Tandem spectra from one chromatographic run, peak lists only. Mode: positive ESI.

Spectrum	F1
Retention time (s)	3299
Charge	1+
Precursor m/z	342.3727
MZ	INTENSITY
54.957	0.27
55.954	0.08
56.972	1.00
68.919	0.15
70.959	0.42
73.016	0.42
80.951	0.08
83.099	0.22
85.010	0.47
90.983	0.61
91.989	0.21
97.029	0.17
99.024	0.96
100.056	0.63
100.934	0.09
110.091	0.09
111.100	0.16
133.145	0.10
151.018	0.09
158.009	0.14
170.972	0.09
205.101	0.08
222.009	0.11
223.751	0.08
225.244	0.10
226.035	0.15
235.922	0.08
239.948	0.12
266.214	0.08
282.007	0.10
284.033	0.08
286.303	0.27
300.131	0.27
307.229	0.09
323.948	0.09
326.000	0.20

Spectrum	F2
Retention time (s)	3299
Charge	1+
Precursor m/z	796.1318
MZ	INTENSITY
86.094	0.08
184.051	0.66
398.963	0.09
399.973	0.09
400.689	0.16
426.892	0.18
427.246	0.13
428.737	0.10
440.694	0.10
441.867	0.10
467.072	0.07
468.813	0.22
483.486	0.08
484.720	0.16
497.163	0.09
506.933	0.07
510.900	0.28
514.462	0.08
514.914	0.07
521.523	0.08
524.275	0.09
532.820	0.08
533.160	0.07
537.741	0.09
546.197	0.07
548.806	0.08
553.023	1.00
553.972	0.21
562.951	0.07
584.956	0.40
585.986	0.15
588.852	0.08
591.379	0.11
592.748	0.07
653.068	0.16
743.767	0.07

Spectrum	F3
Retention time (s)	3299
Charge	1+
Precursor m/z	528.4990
MZ	INTENSITY
74.054	0.04
85.044	0.06
86.018	0.07
102.110	1.00
184.064	0.80
511.252	0.09
511.560	0.09

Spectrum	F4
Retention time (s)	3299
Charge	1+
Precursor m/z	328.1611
MZ	INTENSITY
57.003	0.05
73.000	0.08
91.018	0.06
99.003	0.13
102.105	0.06
221.043	0.71
225.040	0.30
227.109	0.04
233.141	0.04
239.023	1.00
252.057	0.04

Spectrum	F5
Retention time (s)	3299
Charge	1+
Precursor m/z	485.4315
MZ	INTENSITY
58.916	1.00
84.976	0.08
121.043	0.05
123.088	0.10
129.084	0.04
168.145	0.05
202.102	0.08
268.034	0.04
284.112	0.05
341.271	0.05
357.349	0.10
357.780	0.30
358.850	0.04
372.038	0.10
373.333	0.10
373.860	0.35
374.251	0.09
401.651	0.38
402.100	0.04
428.855	0.07
429.692	0.08
439.205	0.04
443.003	0.06
468.171	0.06

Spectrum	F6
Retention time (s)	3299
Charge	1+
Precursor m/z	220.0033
MZ	INTENSITY
42.935	0.08
54.917	0.12
56.977	0.10
77.039	0.22
77.947	0.13
80.974	0.06
95.091	1.00
95.993	0.72
98.057	0.07
105.032	0.22
105.990	0.18
108.084	0.05
114.874	0.09
121.944	0.09
131.086	0.05
132.935	0.20
140.935	0.20
141.923	0.48
147.065	0.07
150.143	0.08
156.970	0.06
158.980	0.25
159.988	0.24
160.898	0.06
163.958	0.07
165.012	0.07
172.043	0.05
174.157	0.07
175.024	0.06
176.001	0.06
176.862	0.06
177.186	0.06
177.978	0.87
190.034	0.10
204.179	0.11
205.042	0.19

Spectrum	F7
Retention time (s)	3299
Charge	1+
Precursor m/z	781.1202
MZ	INTENSITY
88.089	0.85
184.026	0.30
311.189	0.07
352.695	0.09
355.818	0.12
357.359	0.05
397.924	0.10
425.661	0.12
440.781	0.13
441.727	0.08
442.123	0.10
467.684	0.09
468.019	0.07
473.739	0.06
509.024	0.07
509.852	0.20
510.291	0.11
511.746	0.06
513.885	0.09
524.005	0.26
524.811	0.22
525.255	0.06
546.605	0.08
552.014	1.00
569.086	0.10
569.517	0.08
576.581	0.06
583.868	0.60
584.310	0.17
586.101	0.11
598.447	0.28
645.110	0.10
693.351	0.05
722.476	0.13
738.513	0.06
763.342	0.10

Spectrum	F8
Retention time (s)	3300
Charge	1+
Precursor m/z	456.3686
MZ	INTENSITY
73.974	0.24
85.088	0.10
88.100	0.07
102.083	1.00
202.979	0.04
267.248	0.04
356.982	0.06
358.289	0.05
386.958	0.06
438.172	0.05

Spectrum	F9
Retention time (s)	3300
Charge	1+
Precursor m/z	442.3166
MZ	INTENSITY
58.952	0.24
59.966	0.40
74.058	0.05
87.086	0.05
88.031	1.00
98.990	0.37
100.016	0.21
102.095	0.34
117.095	0.13
175.150	0.07
202.175	0.05
251.213	0.07
299.870	0.04
335.269	0.07
372.812	0.04
381.841	0.05
382.433	0.12
382.904	0.04
401.056	0.05
425.169	0.07

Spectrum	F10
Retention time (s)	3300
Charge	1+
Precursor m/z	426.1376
MZ	INTENSITY
101.044	0.07
228.931	0.21
271.029	0.16
349.098	0.08
355.787	1.00
383.705	0.31

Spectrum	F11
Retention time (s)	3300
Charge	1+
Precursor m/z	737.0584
MZ	INTENSITY
74.009	0.26
88.029	0.13
287.257	0.13
355.812	0.14
369.313	0.12
385.708	0.53
400.923	0.11
413.195	0.11
426.930	0.14
427.965	0.17
442.914	0.16
443.852	0.24
446.060	0.16
469.718	0.12
470.137	0.29
471.212	0.13
484.080	0.21
484.781	0.14
485.871	0.35
511.609	0.12
512.080	0.90
525.865	0.12
526.818	0.47
528.389	0.11
538.962	0.21
540.933	0.14
553.050	0.13
553.948	1.00
585.941	0.24
617.681	0.14
620.306	0.15
620.846	0.12
622.374	0.11
659.699	0.23
660.119	0.34
677.254	0.17

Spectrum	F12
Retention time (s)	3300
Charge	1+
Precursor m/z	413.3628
MZ	INTENSITY
56.948	0.13
58.968	0.21
68.930	0.06
71.056	0.15
73.985	0.13
83.056	0.11
85.108	0.19
86.066	0.05
98.964	0.07
101.000	0.12
102.062	1.00
109.111	0.08
111.064	0.29
128.929	0.12
146.958	0.10
165.044	0.07
188.981	0.09
203.126	0.05
213.241	0.06
221.176	0.06
249.311	0.11
267.093	0.27
277.201	0.13
295.089	0.26
319.137	0.05
354.896	0.06
355.328	0.09
355.854	0.19
356.757	0.07
357.191	0.08
357.878	0.50
358.409	0.10
371.322	0.06
371.783	0.07
385.067	0.06
385.952	0.26

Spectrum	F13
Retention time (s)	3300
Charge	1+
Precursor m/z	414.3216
MZ	INTENSITY
59.958	0.08
71.070	0.07
74.022	0.10
85.030	0.05
88.104	0.11
94.865	0.05
102.060	1.00
102.996	0.06
267.080	0.06
285.248	0.05
308.222	0.18
356.934	0.11
358.690	0.04
361.292	0.05

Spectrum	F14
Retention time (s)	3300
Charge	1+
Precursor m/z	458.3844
MZ	INTENSITY
59.978	0.09
71.073	0.06
74.086	0.19
88.062	0.85
103.132	0.11
122.965	0.06
127.079	0.69
139.146	0.07
153.050	0.11
165.056	0.11
170.049	0.05
181.047	0.20
198.881	0.16
203.108	0.38
203.817	0.08
208.950	0.08
227.104	0.10
246.852	0.07
253.794	0.06
256.069	0.10
258.088	0.09
308.234	1.00
312.803	0.08
314.981	0.07
318.142	0.09
321.138	0.08
330.994	0.07
342.409	0.06
353.232	0.09
357.011	0.15
358.151	0.06
398.262	0.16
402.778	0.09
415.168	0.07
416.755	0.06
426.347	0.16

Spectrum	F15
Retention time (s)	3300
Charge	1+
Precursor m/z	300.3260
MZ	INTENSITY
57.058	1.00
57.969	0.30
70.042	0.27
71.919	0.26
73.965	0.38
82.957	0.46
86.090	0.72
88.896	0.52
94.938	0.43
97.072	0.37
99.923	0.22
102.054	0.26
104.955	0.17
111.084	0.52
114.092	0.36
122.945	0.38
132.949	0.18
137.070	0.21
139.072	0.34
150.111	0.22
153.033	0.20
165.071	0.23
175.924	0.18
177.052	0.41
180.128	0.18
212.031	0.22
229.958	0.38
236.905	0.41
239.968	0.56
254.059	0.44
255.099	0.35
257.985	0.71
281.854	0.89
282.263	0.24
283.016	0.39
283.966	0.52

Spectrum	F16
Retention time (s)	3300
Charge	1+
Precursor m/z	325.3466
MZ	INTENSITY
55.036	0.14
57.001	1.00
68.895	0.31
71.055	0.39
81.015	0.15
83.084	0.45
85.053	0.48
93.084	0.14
102.063	0.09
108.996	0.18
121.070	0.09
125.155	0.11
127.159	0.13
138.005	0.07
147.151	0.11
149.000	0.10
154.950	0.10
159.092	0.10
163.083	0.07
165.021	0.14
172.819	0.07
176.831	0.09
183.949	0.06
185.128	0.09
196.914	0.11
209.233	0.06
213.153	0.11
220.829	0.08
228.998	0.10
239.044	0.12
240.929	0.07
255.110	0.06
265.130	0.14
269.018	0.11
283.029	0.07
307.124	0.15

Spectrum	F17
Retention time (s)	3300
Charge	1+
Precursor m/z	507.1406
MZ	INTENSITY
87.992	0.09
89.086	0.06
122.963	0.26
212.910	0.05
224.977	0.05
254.039	0.04
289.890	0.05
353.791	0.25
354.142	0.19
354.926	0.04
355.811	0.04
361.024	0.05
367.740	0.20
380.651	0.07
381.777	1.00
395.983	0.05
396.861	0.04
406.008	0.12
409.805	0.04
422.376	0.05
423.887	0.25
434.258	0.05
465.099	0.05
466.040	0.07
479.566	0.04
479.955	0.09
483.998	0.04

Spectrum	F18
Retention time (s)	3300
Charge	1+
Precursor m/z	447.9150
MZ	INTENSITY
70.915	0.12
73.026	0.26
74.907	0.10
87.956	0.05
93.071	0.11
99.031	0.80
141.864	0.08
149.019	0.38
150.031	0.07
150.970	0.10
158.084	0.08
167.093	0.08
167.967	0.06
208.909	0.18
210.969	0.25
221.125	0.05
222.864	0.04
223.231	0.05
224.091	0.07
225.216	0.06
248.044	0.09
269.029	0.05
270.063	0.07
303.307	0.11
320.865	0.22
328.127	0.08
343.899	0.11
353.656	0.05
354.943	0.06
360.064	0.16
360.828	0.32
361.133	0.13
361.976	1.00
373.436	0.09
388.150	0.09
406.276	0.05

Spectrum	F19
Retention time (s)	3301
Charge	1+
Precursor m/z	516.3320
MZ	INTENSITY
85.081	0.09
88.082	0.30
102.091	1.00
119.077	0.23
327.301	0.04
355.328	0.09

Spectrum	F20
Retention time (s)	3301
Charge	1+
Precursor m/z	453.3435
MZ	INTENSITY
80.897	0.04
88.899	0.05
102.059	0.22
128.164	0.04
137.001	0.05
209.136	0.16
210.053	0.17
226.196	0.08
336.209	0.17
393.258	0.04
435.356	1.00
436.342	0.05
444.228	0.06

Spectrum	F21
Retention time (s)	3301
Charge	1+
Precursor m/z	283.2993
MZ	INTENSITY
54.962	0.10
88.092	0.36
142.115	1.00

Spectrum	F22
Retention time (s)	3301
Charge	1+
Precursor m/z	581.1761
MZ	INTENSITY
121.097	0.09
196.939	0.31
198.113	0.16
206.940	0.09
266.242	0.08
285.147	0.14
311.019	0.07
319.223	0.09
343.253	0.07
353.802	0.55
368.944	0.07
369.804	0.08
380.746	0.14
381.089	0.09
381.880	1.00
385.137	0.09
396.979	0.28
411.123	0.21
412.164	0.49
422.762	0.20
423.494	0.29
423.857	0.83
424.207	0.28
465.327	0.14
465.854	0.71
466.296	0.08
467.827	0.09
486.254	0.11
496.886	0.11
508.009	0.36
522.779	0.25
526.278	0.25
539.764	0.12
549.249	0.11
549.704	0.10
550.338	0.34

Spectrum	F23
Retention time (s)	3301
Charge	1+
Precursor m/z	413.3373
MZ	INTENSITY
57.031	0.19
58.943	0.16
68.998	0.07
71.010	0.21
74.022	0.14
80.949	0.08
85.112	0.24
88.000	0.12
100.111	0.06
100.973	0.15
102.061	1.00
109.069	0.08
111.079	0.20
129.005	0.24
141.046	0.07
147.079	0.11
149.050	0.07
180.945	0.06
189.199	0.08
197.197	0.06
202.993	0.11
233.268	0.06
259.298	0.06
267.130	0.16
276.928	0.07
277.241	0.09
281.833	0.07
295.169	0.12
356.095	0.07
356.821	0.13
357.344	0.10
357.894	0.45
359.116	0.12
369.118	0.07
371.186	0.13
385.466	0.06

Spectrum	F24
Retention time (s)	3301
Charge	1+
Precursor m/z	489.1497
MZ	INTENSITY
73.032	0.21
74.001	0.44
90.971	0.13
102.057	0.17
105.066	0.81
119.073	0.16
120.062	0.18
123.005	0.41
149.018	0.16
184.942	0.09
213.097	0.11
284.732	0.10
304.322	0.10
325.280	0.08
328.148	0.14
330.105	0.09
335.055	0.08
342.140	0.12
346.421	0.08
347.221	0.08
358.348	0.14
369.215	0.11
374.099	0.12
375.725	0.10
377.006	0.14
387.090	0.09
401.066	0.64
404.483	0.18
404.897	0.11
406.859	0.10
411.163	0.80
412.057	0.10
418.959	1.00
436.843	0.09
438.401	0.09
442.122	0.07

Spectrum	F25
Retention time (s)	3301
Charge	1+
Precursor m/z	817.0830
MZ	INTENSITY
184.086	0.95
184.878	0.19
215.771	0.13
354.747	0.12
355.802	0.24
383.663	0.36
384.012	0.23
398.817	0.19
399.395	0.10
399.862	0.24
424.660	0.39
426.168	0.18
427.701	0.16
441.712	0.27
449.940	0.13
453.124	0.12
456.828	0.28
466.658	0.13
482.880	0.41
483.736	0.15
486.721	0.14
494.663	0.20
506.881	0.12
508.923	0.11
509.898	0.33
522.778	0.16
524.849	0.27
525.819	0.30
538.899	0.15
551.992	1.00
578.860	0.15
584.019	0.63
616.605	0.11
621.151	0.14
667.574	0.12
757.418	0.19

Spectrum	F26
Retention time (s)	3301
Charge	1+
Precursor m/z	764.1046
MZ	INTENSITY
272.037	0.10
276.322	0.10
284.749	0.16
301.029	0.10
346.229	0.12
347.720	0.14
362.726	0.14
365.297	0.15
404.298	0.19
440.509	0.10
441.932	0.13
454.709	0.10
455.009	0.16
456.916	0.11
459.355	0.14
469.008	0.16
475.224	0.11
483.706	0.10
495.810	0.20
496.900	0.37
510.956	0.18
512.023	0.10
512.542	0.26
525.792	0.33
526.827	0.11
538.869	0.18
539.215	0.10
552.705	0.19
570.728	0.10
579.079	0.11
583.763	0.14
620.037	0.14
620.696	0.52
621.042	1.00
639.931	0.22
718.541	0.11

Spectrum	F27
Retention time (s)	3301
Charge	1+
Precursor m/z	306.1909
MZ	INTENSITY
54.979	0.05
88.102	0.34
99.064	1.00
113.098	0.04
246.160	0.06
260.265	0.05

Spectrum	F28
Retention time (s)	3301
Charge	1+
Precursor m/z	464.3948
MZ	INTENSITY
72.996	0.18
74.082	0.17
88.061	0.04
91.116	0.08
149.064	0.09
150.118	0.05
150.976	0.06
167.041	0.08
171.099	0.09
199.049	0.05
225.021	0.04
341.072	0.08
342.893	0.15
343.235	0.09
359.024	0.23
359.781	0.14
360.245	0.11
361.029	1.00
431.157	0.60
447.355	0.04

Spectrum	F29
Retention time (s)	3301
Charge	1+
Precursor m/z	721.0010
MZ	INTENSITY
88.004	1.00
102.010	0.13
184.076	0.11
225.096	0.06
358.763	0.08
359.871	0.10
386.817	0.12
387.460	0.07
430.717	0.06
462.719	0.08
468.847	0.13
473.978	0.10
482.783	0.07
485.694	0.06
487.660	0.13
498.934	0.09
507.003	0.06
509.833	0.09
513.131	0.14
513.681	0.06
514.208	0.06
516.713	0.10
519.714	0.08
526.821	0.10
527.877	0.18
538.963	0.07
551.794	0.10
554.886	0.11
555.190	0.08
568.746	0.11
615.914	0.10
621.900	0.06
659.979	0.07
661.149	0.18
703.125	0.13
721.007	0.11

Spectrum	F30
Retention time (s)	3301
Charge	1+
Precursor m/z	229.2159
MZ	INTENSITY
55.009	0.09
68.989	0.18
73.011	0.04
88.066	0.08
97.053	0.04
100.080	1.00
114.062	0.17
115.001	0.11
142.064	0.04

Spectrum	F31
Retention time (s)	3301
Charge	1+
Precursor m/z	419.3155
MZ	INTENSITY
56.913	0.35
71.026	0.51
72.088	0.14
72.968	0.07
80.997	0.12
85.116	0.29
88.983	0.10
89.922	0.06
95.033	0.12
97.007	0.07
99.091	0.08
102.054	0.10
135.098	0.06
149.051	0.74
149.959	0.21
150.996	0.32
155.108	0.06
171.156	1.00
172.115	0.94
178.784	0.06
191.243	0.09
215.123	0.14
237.057	0.12
244.968	0.07
247.259	0.07
269.034	0.06
277.272	0.10
280.778	0.12
284.210	0.07
298.013	0.10
329.332	0.06
332.944	0.06
343.285	0.10
347.410	0.07
385.220	0.21
393.105	0.07

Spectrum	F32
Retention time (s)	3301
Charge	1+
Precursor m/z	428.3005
MZ	INTENSITY
56.959	0.10
71.025	0.20
72.023	0.05
73.996	0.05
121.125	0.14
122.112	0.07
139.118	0.28
140.139	0.14
185.143	0.28
186.068	0.20
203.108	1.00
204.103	0.61

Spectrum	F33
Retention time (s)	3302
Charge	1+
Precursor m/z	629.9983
MZ	INTENSITY
201.973	0.05
229.013	0.06
284.718	0.08
285.073	0.07
354.933	0.20
355.752	1.00
356.910	0.22
357.805	0.08
370.858	0.43
383.802	0.06
394.459	0.06
396.047	0.06
397.341	0.13
397.887	0.28
411.716	0.12
412.189	0.06
413.119	0.20
421.081	0.07
431.016	0.06
439.910	0.21
447.139	0.07
454.734	0.24
455.078	0.08
464.836	0.08
481.766	0.27
482.266	0.09
496.757	0.08
520.874	0.06
521.351	0.08
522.914	0.06
524.123	0.07
548.017	0.16
565.954	0.13
570.135	0.09
583.986	0.07
613.085	0.06

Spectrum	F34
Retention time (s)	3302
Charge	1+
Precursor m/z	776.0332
MZ	INTENSITY
102.131	0.06
356.779	0.21
384.683	0.24
385.023	0.15
398.766	0.05
400.048	0.06
401.000	0.06
425.720	0.07
426.816	0.48
441.758	0.25
442.854	0.09
467.764	0.10
468.881	0.66
472.699	0.09
479.819	0.08
483.862	0.35
484.706	0.05
495.830	0.09
510.877	1.00
514.880	0.44
515.881	0.06
521.934	0.05
525.925	0.07
526.697	0.14
527.093	0.07
535.820	0.05
536.896	0.05
537.887	0.09
542.888	0.61
553.039	0.28
564.984	0.06
578.931	0.55
591.797	0.19
592.901	0.05
606.044	0.33
716.025	0.52

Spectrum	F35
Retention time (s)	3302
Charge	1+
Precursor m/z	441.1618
MZ	INTENSITY
99.053	1.00
158.925	0.05
352.083	0.36
356.839	0.11
357.207	0.05
370.669	0.11
371.175	0.05
398.878	0.10

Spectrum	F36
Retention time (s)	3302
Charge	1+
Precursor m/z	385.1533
MZ	INTENSITY
73.106	0.25
74.043	0.16
74.972	0.05
91.051	0.22
99.050	0.10
101.977	0.07
145.102	0.05
148.963	0.25
150.027	0.05
151.025	0.12
166.976	0.19
168.096	0.09
168.966	0.10
221.026	0.25
222.145	0.08
223.060	0.50
224.967	0.49
226.087	0.30
226.970	1.00
228.021	0.05
229.060	0.13
239.074	0.25
240.031	0.07
241.089	0.35
283.199	0.06
294.829	0.05
297.143	0.16
298.127	0.13
298.894	0.32
299.882	0.05
300.731	0.10
301.084	0.14
315.229	0.04
356.650	0.06
358.819	0.83
369.748	0.05

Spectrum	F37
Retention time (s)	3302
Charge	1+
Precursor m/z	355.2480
MZ	INTENSITY
57.033	0.22
73.043	0.69
90.941	0.62
97.094	0.04
123.051	0.04
149.035	0.06
151.055	0.04
165.001	0.06
221.113	0.06
225.065	0.04
249.127	0.16
267.174	0.19
268.765	0.06
269.095	0.10
277.080	0.14
285.018	1.00

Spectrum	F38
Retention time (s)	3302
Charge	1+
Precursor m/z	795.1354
MZ	INTENSITY
102.116	1.00
184.022	0.16
257.784	0.04
273.213	0.05
399.814	0.06
467.505	0.05
469.103	0.04
476.277	0.04
483.894	0.06
509.825	0.10
513.946	0.04
524.328	0.06
524.865	0.11
535.265	0.04
545.091	0.05
551.783	0.14
552.197	0.16
552.768	0.06
553.161	0.07
584.015	0.08
585.139	0.09
763.411	0.04

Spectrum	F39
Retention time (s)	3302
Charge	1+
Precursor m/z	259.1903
MZ	INTENSITY
55.019	0.52
58.918	0.19
69.093	0.25
70.996	0.52
80.977	0.34
83.067	0.21
92.965	0.20
95.104	0.53
99.078	0.68
101.012	0.47
105.008	0.52
107.000	0.27
109.149	0.73
111.063	0.81
113.116	0.28
118.919	0.58
121.162	0.41
123.074	0.87
129.076	0.72
133.078	0.58
142.034	0.22
147.000	0.78
149.099	0.78
160.948	0.21
163.087	0.56
174.993	0.72
177.045	0.21
185.224	0.20
186.938	0.22
189.150	0.49
202.222	0.24
203.197	0.63
213.181	0.31
217.037	0.67
220.785	0.20
241.136	1.00

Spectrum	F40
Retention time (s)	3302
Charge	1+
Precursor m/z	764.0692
MZ	INTENSITY
82.942	0.05
102.142	1.00
287.147	0.05
300.891	0.05
454.916	0.06
469.673	0.11
496.940	0.14
503.703	0.04
511.533	0.05
511.908	0.09
514.876	0.06
539.094	0.10
545.984	0.04
553.197	0.07
554.034	0.04
577.805	0.04
578.772	0.07
620.777	0.23
621.121	0.17
621.856	0.06
640.667	0.07
662.890	0.04

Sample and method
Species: Homo sapiens
Acquired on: Orbitrap Eclipse
Study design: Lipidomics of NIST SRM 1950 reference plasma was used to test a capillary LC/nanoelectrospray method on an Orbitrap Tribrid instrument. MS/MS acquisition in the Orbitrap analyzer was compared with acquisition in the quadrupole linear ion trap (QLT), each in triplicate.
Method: MS/MS in quadrupole linear ion trap
Material: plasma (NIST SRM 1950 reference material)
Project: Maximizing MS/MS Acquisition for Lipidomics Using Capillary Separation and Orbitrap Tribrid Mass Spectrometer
